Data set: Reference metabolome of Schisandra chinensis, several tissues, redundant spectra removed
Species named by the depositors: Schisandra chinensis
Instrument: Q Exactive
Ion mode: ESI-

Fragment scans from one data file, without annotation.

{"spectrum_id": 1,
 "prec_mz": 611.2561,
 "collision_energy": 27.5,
 "ms2": [[59.014,29],[60.993,140],[65.003,54],[83.014,21],[87.009,17],[88.988,1000],[89.025,147],[107.014,63],[150.032,62],[151.004,299],[151.040,19],[152.012,38],[178.999,54],[285.041,287]]}

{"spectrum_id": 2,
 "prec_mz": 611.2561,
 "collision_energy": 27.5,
 "ms2": [[59.014,29],[60.993,140],[65.003,54],[83.014,21],[87.009,17],[88.988,1000],[89.025,147],[107.014,63],[150.032,62],[151.004,299],[151.040,19],[152.012,38],[178.999,54],[285.041,287]]}

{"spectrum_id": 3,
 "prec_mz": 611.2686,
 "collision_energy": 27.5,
 "ms2": [[56.925,27],[61.988,90],[99.926,1000],[100.933,29],[115.921,615],[116.929,303],[228.897,35],[299.232,38],[388.705,36],[421.314,55],[536.137,33],[539.646,48],[551.247,116],[611.268,686]]}

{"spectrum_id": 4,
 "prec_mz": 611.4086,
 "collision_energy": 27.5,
 "ms2": [[54.250,297],[56.587,362],[63.761,338],[70.372,1000],[70.376,316],[163.437,394],[233.688,329],[305.678,320],[377.137,342]]}

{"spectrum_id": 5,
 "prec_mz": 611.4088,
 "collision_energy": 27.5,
 "ms2": [[60.816,845],[75.549,881],[116.179,874],[212.722,1000]]}

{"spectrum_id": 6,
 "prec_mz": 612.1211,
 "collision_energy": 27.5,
 "ms2": [[59.014,12],[61.988,1000],[125.025,11],[139.077,11],[151.004,17],[227.035,141],[255.030,252],[256.036,31],[284.033,427],[285.039,96],[286.045,14],[451.142,31],[549.125,566],[550.130,78]]}

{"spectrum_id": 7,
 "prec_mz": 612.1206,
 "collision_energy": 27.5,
 "ms2": [[59.014,18],[61.988,1000],[151.004,17],[227.035,153],[228.040,11],[229.052,10],[255.030,276],[256.037,38],[284.033,414],[285.039,82],[399.075,13],[549.125,588],[550.128,76]]}

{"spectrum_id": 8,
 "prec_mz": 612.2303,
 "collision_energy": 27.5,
 "ms2": [[59.014,69],[61.988,1000],[103.015,13],[390.190,13]]}

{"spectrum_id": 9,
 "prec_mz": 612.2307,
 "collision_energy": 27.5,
 "ms2": [[59.014,84],[61.988,1000],[82.954,13],[191.056,13],[390.204,15],[576.220,12],[577.227,16]]}

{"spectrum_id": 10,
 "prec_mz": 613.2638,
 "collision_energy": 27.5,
 "ms2": [[59.014,37],[61.988,20],[71.014,35],[73.029,11],[78.919,12],[85.030,21],[89.024,15],[101.024,33],[113.025,16],[191.057,16],[253.181,13],[415.234,1000],[416.237,94],[613.267,30]]}

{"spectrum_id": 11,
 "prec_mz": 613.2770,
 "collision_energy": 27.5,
 "ms2": [[59.014,548],[99.045,1000],[100.048,21],[103.015,448]]}

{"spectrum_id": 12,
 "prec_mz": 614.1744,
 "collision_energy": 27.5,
 "ms2": [[61.988,1000],[109.030,33],[189.019,22],[190.024,11],[217.014,17],[218.018,10],[341.067,25],[342.070,37],[451.103,11],[452.107,49]]}

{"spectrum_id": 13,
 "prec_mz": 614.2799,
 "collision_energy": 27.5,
 "ms2": [[59.014,15],[61.988,39],[88.988,49],[120.013,1000]]}

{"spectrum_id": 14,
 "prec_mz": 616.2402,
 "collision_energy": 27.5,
 "ms2": [[59.014,1000],[61.988,82],[69.032,231],[69.037,176],[137.061,58],[216.887,55],[399.189,52],[403.744,54],[425.220,63],[513.213,180],[531.222,358],[553.659,53],[557.261,56],[580.211,51]]}

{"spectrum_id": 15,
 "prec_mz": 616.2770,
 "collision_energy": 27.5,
 "ms2": [[59.014,46],[61.988,1000],[69.027,209],[87.009,23],[102.907,22],[109.987,25],[198.150,23],[390.679,31]]}

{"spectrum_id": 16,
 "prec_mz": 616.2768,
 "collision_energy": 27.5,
 "ms2": [[59.014,42],[61.988,1000],[103.015,18],[209.120,10]]}

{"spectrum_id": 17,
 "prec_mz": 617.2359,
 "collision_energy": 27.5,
 "ms2": [[59.014,18],[68.956,10],[69.061,46],[82.954,154],[84.951,286],[85.004,1000],[88.988,26],[171.103,21],[209.119,14]]}

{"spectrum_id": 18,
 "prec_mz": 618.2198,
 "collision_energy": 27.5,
 "ms2": [[59.014,17],[61.988,1000],[72.993,16],[73.029,31],[109.066,17],[125.024,18],[135.082,16],[165.020,15],[457.186,23],[501.217,39],[513.212,19],[531.223,19],[575.214,336],[576.219,62]]}

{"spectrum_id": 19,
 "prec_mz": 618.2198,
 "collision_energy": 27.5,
 "ms2": [[59.014,17],[61.988,1000],[72.993,16],[73.029,31],[109.066,17],[125.024,18],[135.082,16],[165.020,15],[457.186,23],[501.217,39],[513.212,19],[531.223,19],[575.214,336],[576.219,62]]}

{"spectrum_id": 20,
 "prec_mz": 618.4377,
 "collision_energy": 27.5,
 "ms2": [[220.013,774],[242.849,715],[292.812,1000],[382.798,811],[447.163,965],[563.448,793],[601.260,936]]}

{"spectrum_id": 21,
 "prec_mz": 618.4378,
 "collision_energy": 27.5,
 "ms2": [[52.988,951],[70.049,939],[87.039,961],[197.193,1000],[232.847,959]]}

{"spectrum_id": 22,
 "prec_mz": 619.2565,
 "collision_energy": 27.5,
 "ms2": [[69.096,31],[69.100,68],[415.160,31],[416.164,124],[459.183,1000],[460.187,122],[473.199,157],[474.205,76],[518.196,378],[532.214,72],[533.220,722],[534.220,71],[587.238,63],[619.257,619]]}

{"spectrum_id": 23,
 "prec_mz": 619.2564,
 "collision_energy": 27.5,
 "ms2": [[358.971,45],[415.157,61],[416.164,212],[459.183,1000],[460.186,132],[465.518,45],[473.198,125],[474.205,51],[518.196,327],[519.193,49],[533.219,562],[534.223,118],[587.229,51],[619.256,533]]}

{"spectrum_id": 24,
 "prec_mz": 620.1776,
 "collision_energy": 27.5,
 "ms2": [[51.698,88],[52.406,94],[53.533,98],[61.988,161],[69.104,1000],[87.075,102],[98.218,223],[119.151,110],[137.512,108],[186.400,125],[189.664,113],[295.654,105]]}

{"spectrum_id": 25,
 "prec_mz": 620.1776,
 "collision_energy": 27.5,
 "ms2": [[59.014,444],[61.988,846],[77.913,445],[142.875,473],[144.874,1000],[195.118,473],[228.913,555],[237.958,482],[306.222,429],[324.077,515],[381.354,536]]}

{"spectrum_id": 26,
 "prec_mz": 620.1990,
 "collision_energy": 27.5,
 "ms2": [[61.988,1000],[68.979,10],[557.203,12]]}

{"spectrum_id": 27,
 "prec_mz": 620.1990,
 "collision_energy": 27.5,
 "ms2": [[61.988,1000],[68.994,15],[557.205,11]]}

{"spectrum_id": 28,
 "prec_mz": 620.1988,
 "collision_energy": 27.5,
 "ms2": [[61.988,1000],[557.206,10]]}

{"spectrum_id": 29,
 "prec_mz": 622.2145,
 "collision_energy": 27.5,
 "ms2": [[61.988,1000]]}

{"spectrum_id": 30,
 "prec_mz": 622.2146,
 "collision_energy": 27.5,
 "ms2": [[61.988,1000]]}

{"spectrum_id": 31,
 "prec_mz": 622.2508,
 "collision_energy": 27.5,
 "ms2": [[59.014,36],[61.988,1000],[78.919,52],[80.917,68],[88.988,31],[101.024,18],[109.030,19],[209.119,22],[355.120,19],[369.206,17],[402.165,24],[417.192,49],[461.328,19],[559.220,43]]}

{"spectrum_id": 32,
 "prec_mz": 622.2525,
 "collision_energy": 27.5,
 "ms2": [[59.014,21],[60.993,12],[61.988,1000],[63.993,41],[88.988,28],[89.025,10],[387.148,17],[417.195,19],[559.220,13]]}

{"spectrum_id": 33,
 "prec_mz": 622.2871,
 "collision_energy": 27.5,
 "ms2": [[61.988,1000]]}

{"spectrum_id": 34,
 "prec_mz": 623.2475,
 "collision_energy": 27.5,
 "ms2": [[61.988,45],[68.996,1000],[69.035,11],[96.960,10],[112.986,989],[113.025,23],[125.025,22],[151.040,12],[289.071,10],[431.263,17]]}

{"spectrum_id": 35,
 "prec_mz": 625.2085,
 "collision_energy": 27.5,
 "ms2": [[61.988,22],[78.959,26],[116.929,19],[121.030,1000],[152.996,28],[304.027,19],[310.127,24],[381.134,24],[408.140,19]]}

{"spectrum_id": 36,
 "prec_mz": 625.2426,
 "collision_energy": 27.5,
 "ms2": [[50.992,341],[56.005,352],[61.988,1000],[78.959,420],[80.917,527],[96.960,669],[134.079,338],[451.426,364]]}

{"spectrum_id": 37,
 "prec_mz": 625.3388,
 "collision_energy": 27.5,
 "ms2": [[78.959,68],[125.025,65],[239.166,195],[309.077,155],[324.101,219],[325.071,74],[325.107,84],[339.124,284],[354.146,137],[355.118,414],[370.141,95],[385.166,1000],[386.168,88],[625.339,87]]}

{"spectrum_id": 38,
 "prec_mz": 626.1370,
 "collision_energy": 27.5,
 "ms2": [[61.988,1000],[137.024,10],[151.004,19],[227.035,207],[229.050,11],[244.098,10],[255.030,349],[256.036,38],[284.033,571],[285.039,81],[563.141,755],[564.145,80]]}

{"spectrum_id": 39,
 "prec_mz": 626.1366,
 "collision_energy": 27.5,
 "ms2": [[61.988,1000],[151.004,12],[227.035,205],[228.040,13],[255.030,377],[256.036,48],[284.033,666],[285.040,116],[563.141,752],[564.144,93]]}

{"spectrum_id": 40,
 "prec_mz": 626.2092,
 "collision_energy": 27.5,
 "ms2": [[61.988,1000],[82.954,16]]}

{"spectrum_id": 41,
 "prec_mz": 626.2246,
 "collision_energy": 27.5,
 "ms2": [[61.988,1000],[86.089,718],[201.060,823],[207.928,871],[255.189,896],[321.390,994],[554.549,762]]}

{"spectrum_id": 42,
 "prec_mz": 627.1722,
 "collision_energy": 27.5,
 "ms2": [[68.999,23],[85.030,101],[87.009,21],[93.035,48],[109.030,24],[127.040,21],[173.045,15],[189.019,14],[191.056,1000],[192.060,30],[217.014,15],[289.072,15],[341.067,41],[435.109,49]]}

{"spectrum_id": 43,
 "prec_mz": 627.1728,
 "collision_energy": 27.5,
 "ms2": [[59.014,16],[61.988,20],[71.014,13],[85.030,95],[87.009,15],[88.988,20],[93.035,39],[109.030,17],[121.030,22],[127.040,21],[173.045,15],[191.056,1000],[192.060,27],[209.045,27]]}

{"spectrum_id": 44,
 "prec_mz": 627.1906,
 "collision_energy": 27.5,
 "ms2": [[59.014,22],[61.988,18],[75.009,63],[82.954,12],[99.009,10],[99.926,105],[116.929,1000],[117.019,33],[117.929,51]]}

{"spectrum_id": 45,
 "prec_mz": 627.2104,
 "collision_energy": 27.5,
 "ms2": [[61.988,28],[452.153,38],[481.152,90],[495.167,218],[496.170,36],[536.167,51],[540.167,30],[551.194,478],[552.196,79],[572.151,45],[586.179,29],[595.185,89],[596.182,31],[627.210,1000]]}

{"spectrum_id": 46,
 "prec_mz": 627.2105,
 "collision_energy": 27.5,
 "ms2": [[452.149,29],[481.150,77],[482.157,23],[495.167,171],[496.170,34],[523.165,23],[536.168,31],[540.165,40],[551.194,374],[552.199,84],[572.155,27],[586.174,22],[595.185,80],[627.211,1000]]}

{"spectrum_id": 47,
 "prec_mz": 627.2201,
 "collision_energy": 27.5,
 "ms2": [[61.988,37],[82.954,44],[84.951,167],[85.004,1000],[465.361,10]]}

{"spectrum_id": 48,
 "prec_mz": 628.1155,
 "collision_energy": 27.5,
 "ms2": [[61.988,53],[69.035,57],[69.039,58],[151.004,31],[178.999,37],[227.036,33],[243.030,88],[255.030,232],[271.025,526],[272.030,48],[300.028,1000],[301.033,95],[565.120,967],[566.123,118]]}

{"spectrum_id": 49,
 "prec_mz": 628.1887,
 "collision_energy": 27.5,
 "ms2": [[61.988,1000],[191.056,14]]}

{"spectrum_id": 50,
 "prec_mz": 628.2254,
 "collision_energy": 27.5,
 "ms2": [[61.988,1000],[69.074,12]]}

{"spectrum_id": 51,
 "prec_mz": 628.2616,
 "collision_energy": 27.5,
 "ms2": [[61.988,1000],[69.069,21]]}

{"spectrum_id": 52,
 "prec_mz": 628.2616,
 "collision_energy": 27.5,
 "ms2": [[61.988,1000]]}

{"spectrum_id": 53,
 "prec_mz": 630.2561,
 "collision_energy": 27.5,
 "ms2": [[61.988,1000]]}

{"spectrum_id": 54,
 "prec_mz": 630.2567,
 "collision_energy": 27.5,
 "ms2": [[61.988,1000],[96.960,25]]}

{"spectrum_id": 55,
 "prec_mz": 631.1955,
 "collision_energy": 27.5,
 "ms2": [[69.034,1000],[72.353,121],[78.152,128],[92.989,154],[190.148,141]]}

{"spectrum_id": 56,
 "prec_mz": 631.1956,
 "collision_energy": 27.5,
 "ms2": [[61.988,273],[68.994,589],[68.998,1000],[323.216,164],[325.404,177],[335.029,154],[407.755,152],[474.553,182]]}

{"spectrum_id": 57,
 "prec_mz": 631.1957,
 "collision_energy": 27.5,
 "ms2": [[59.014,33],[61.988,1000],[64.006,25],[69.014,269],[79.969,22],[99.045,36],[99.926,26],[111.937,24],[112.986,25],[116.929,92],[285.978,26],[471.936,26],[497.518,24],[510.861,25]]}

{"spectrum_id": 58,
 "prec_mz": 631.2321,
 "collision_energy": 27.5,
 "ms2": [[61.988,146],[69.060,1000],[99.045,286],[116.929,627],[127.883,134],[201.198,129],[227.773,141],[498.521,164],[567.896,162]]}

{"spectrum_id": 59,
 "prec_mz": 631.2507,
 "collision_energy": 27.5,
 "ms2": [[57.008,12],[58.063,12],[59.014,542],[61.988,45],[78.959,51],[79.957,38],[96.960,1000],[97.959,17],[98.949,16],[98.956,46],[103.015,394],[242.041,15],[408.674,14]]}

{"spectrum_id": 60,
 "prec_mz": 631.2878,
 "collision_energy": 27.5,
 "ms2": [[59.014,1000],[61.988,71],[85.004,24],[87.009,17],[99.097,13],[99.926,23],[103.015,789],[116.929,121],[141.868,15],[342.110,13],[357.134,35],[371.150,27],[522.253,13],[534.210,21]]}

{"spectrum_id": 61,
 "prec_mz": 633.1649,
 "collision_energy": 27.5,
 "ms2": [[59.014,63],[60.993,15],[61.988,19],[71.014,19],[75.009,15],[82.954,12],[88.988,94],[89.024,14],[99.926,113],[116.929,1000],[117.929,46],[171.103,29],[191.057,19],[209.118,13]]}

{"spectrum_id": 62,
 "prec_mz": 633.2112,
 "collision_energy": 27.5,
 "ms2": [[57.949,703],[61.988,1000],[68.956,601],[107.069,614],[201.905,696]]}

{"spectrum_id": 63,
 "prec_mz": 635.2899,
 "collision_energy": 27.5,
 "ms2": [[57.034,17],[59.014,52],[61.988,117],[71.014,25],[88.988,39],[103.015,19],[120.997,1000],[136.053,52],[149.061,18],[209.119,22],[469.297,39],[473.291,34],[513.287,67],[635.297,109]]}

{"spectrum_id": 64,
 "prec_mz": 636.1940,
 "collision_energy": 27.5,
 "ms2": [[61.988,1000],[529.206,15],[573.195,22]]}

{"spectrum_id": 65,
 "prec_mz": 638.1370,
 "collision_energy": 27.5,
 "ms2": [[59.014,26],[61.988,1000],[71.014,17],[151.004,22],[227.035,112],[229.051,33],[255.030,141],[256.036,29],[257.046,20],[284.033,163],[285.041,656],[286.044,45],[575.141,220],[576.143,35]]}

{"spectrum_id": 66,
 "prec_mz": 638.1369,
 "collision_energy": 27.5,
 "ms2": [[59.014,24],[61.988,1000],[89.025,10],[163.004,11],[227.035,135],[229.051,39],[255.030,177],[256.035,23],[257.045,29],[284.033,208],[285.041,603],[286.044,45],[575.141,235],[576.147,30]]}

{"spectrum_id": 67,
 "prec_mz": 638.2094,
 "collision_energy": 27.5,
 "ms2": [[61.988,1000],[638.209,34]]}

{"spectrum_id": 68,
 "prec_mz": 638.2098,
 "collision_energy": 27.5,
 "ms2": [[61.988,1000],[69.032,20],[575.213,18],[638.212,11]]}

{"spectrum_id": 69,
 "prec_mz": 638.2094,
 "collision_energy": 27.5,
 "ms2": [[61.988,1000],[69.296,13]]}

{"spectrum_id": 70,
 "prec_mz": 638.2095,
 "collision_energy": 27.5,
 "ms2": [[61.988,1000]]}

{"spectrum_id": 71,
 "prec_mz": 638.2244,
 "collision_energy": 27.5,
 "ms2": [[127.014,730],[212.832,842],[218.965,804],[349.015,856],[426.701,1000],[550.777,832]]}

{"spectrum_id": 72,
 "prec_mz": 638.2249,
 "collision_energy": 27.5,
 "ms2": [[58.018,319],[61.988,494],[99.045,1000],[182.975,436],[211.793,355],[413.782,369],[540.139,337]]}

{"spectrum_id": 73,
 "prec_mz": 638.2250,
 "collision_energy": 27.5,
 "ms2": [[61.988,47],[69.014,200],[99.045,34],[121.030,1000],[134.930,24],[157.942,23],[161.857,55],[162.839,34],[187.953,20],[204.017,21],[211.058,21],[471.863,27],[482.962,24],[600.197,21]]}

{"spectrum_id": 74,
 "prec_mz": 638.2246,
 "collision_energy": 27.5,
 "ms2": [[61.988,138],[82.957,123],[98.860,117],[99.045,1000],[329.954,127],[343.044,116],[360.391,134],[370.019,129],[375.118,108],[401.141,129],[420.239,133],[545.872,117]]}

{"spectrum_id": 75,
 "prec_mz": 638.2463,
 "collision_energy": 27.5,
 "ms2": [[61.988,1000],[69.002,13]]}

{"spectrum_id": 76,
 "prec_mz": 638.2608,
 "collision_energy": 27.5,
 "ms2": [[61.988,64],[99.045,1000],[137.061,75],[209.118,41],[317.339,37],[340.131,68],[389.213,97],[433.203,180],[434.198,38],[459.182,64],[477.192,385],[478.194,71],[495.202,86],[531.681,33]]}

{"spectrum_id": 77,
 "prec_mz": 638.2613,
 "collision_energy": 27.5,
 "ms2": [[61.988,258],[96.960,231],[99.045,1000],[116.929,335],[136.006,222],[477.192,687],[480.418,199],[526.544,236],[576.034,200]]}

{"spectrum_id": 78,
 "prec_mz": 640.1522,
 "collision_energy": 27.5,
 "ms2": [[59.014,19],[61.988,1000],[125.025,97],[151.004,22],[165.020,18],[227.035,79],[255.030,146],[259.061,104],[269.047,33],[284.033,199],[285.039,53],[287.056,229],[577.156,290],[578.161,33]]}

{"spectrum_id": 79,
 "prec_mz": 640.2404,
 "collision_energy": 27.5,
 "ms2": [[53.924,208],[69.962,1000],[70.006,222],[102.125,265],[160.842,250],[164.900,243],[179.800,301],[551.135,279]]}

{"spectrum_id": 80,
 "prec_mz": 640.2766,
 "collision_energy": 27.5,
 "ms2": [[96.960,134],[99.045,1000],[246.152,141],[275.836,133],[435.218,974],[436.221,154],[479.208,698],[621.881,168]]}

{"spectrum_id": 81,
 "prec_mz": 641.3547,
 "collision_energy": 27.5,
 "ms2": [[61.988,1000],[136.053,289],[149.061,48],[150.069,27],[165.092,165],[195.103,31],[209.118,42],[313.202,87],[415.286,56],[461.287,35],[478.292,24],[479.301,249],[480.305,26],[641.355,725]]}

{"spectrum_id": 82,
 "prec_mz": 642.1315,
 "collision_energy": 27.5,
 "ms2": [[61.988,145],[69.054,124],[108.022,26],[151.004,46],[178.999,41],[227.033,22],[243.030,81],[255.030,240],[271.025,511],[272.030,60],[300.028,1000],[301.033,107],[579.136,848],[580.139,121]]}

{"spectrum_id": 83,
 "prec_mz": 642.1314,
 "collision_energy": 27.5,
 "ms2": [[61.988,184],[71.014,43],[116.928,80],[151.004,47],[191.056,49],[243.029,86],[255.030,263],[271.025,413],[281.139,79],[284.033,62],[300.028,1000],[301.033,118],[579.136,926],[580.138,144]]}

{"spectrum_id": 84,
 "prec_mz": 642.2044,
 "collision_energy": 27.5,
 "ms2": [[61.988,1000],[69.016,19],[136.053,15],[481.355,20]]}

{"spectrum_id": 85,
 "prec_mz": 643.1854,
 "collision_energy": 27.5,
 "ms2": [[73.030,12],[75.009,14],[99.009,10],[99.926,97],[116.929,1000],[117.020,31],[117.929,44],[197.118,87],[209.119,80],[227.129,17]]}

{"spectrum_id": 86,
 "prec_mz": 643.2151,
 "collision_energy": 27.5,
 "ms2": [[61.988,31],[68.996,42],[82.954,212],[84.951,194],[85.004,1000],[86.008,12],[96.960,14],[99.926,10],[112.986,44],[116.929,105],[125.024,18],[151.040,11],[557.202,16]]}

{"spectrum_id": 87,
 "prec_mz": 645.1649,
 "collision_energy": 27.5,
 "ms2": [[59.014,26],[68.996,199],[73.029,10],[99.046,11],[99.926,128],[103.015,15],[112.986,228],[116.929,1000],[117.929,53],[135.903,13],[401.121,28],[576.765,11]]}

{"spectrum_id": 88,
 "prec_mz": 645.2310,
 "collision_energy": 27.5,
 "ms2": [[57.993,12],[82.954,31],[84.951,149],[85.004,1000]]}

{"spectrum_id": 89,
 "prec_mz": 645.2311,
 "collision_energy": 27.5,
 "ms2": [[59.014,41],[61.988,55],[71.014,22],[82.954,85],[84.951,420],[85.004,1000],[89.024,22],[109.029,21],[114.934,68],[116.929,36],[125.025,27],[137.024,24],[149.024,18],[165.019,29]]}

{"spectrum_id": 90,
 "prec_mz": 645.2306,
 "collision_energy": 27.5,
 "ms2": [[82.954,28],[84.951,155],[85.004,1000]]}

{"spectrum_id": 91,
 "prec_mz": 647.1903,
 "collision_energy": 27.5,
 "ms2": [[60.948,105],[61.988,196],[78.959,121],[116.928,112],[160.842,604],[162.839,1000],[171.103,220],[202.113,115],[295.228,229],[399.422,135],[485.327,269],[500.128,123]]}
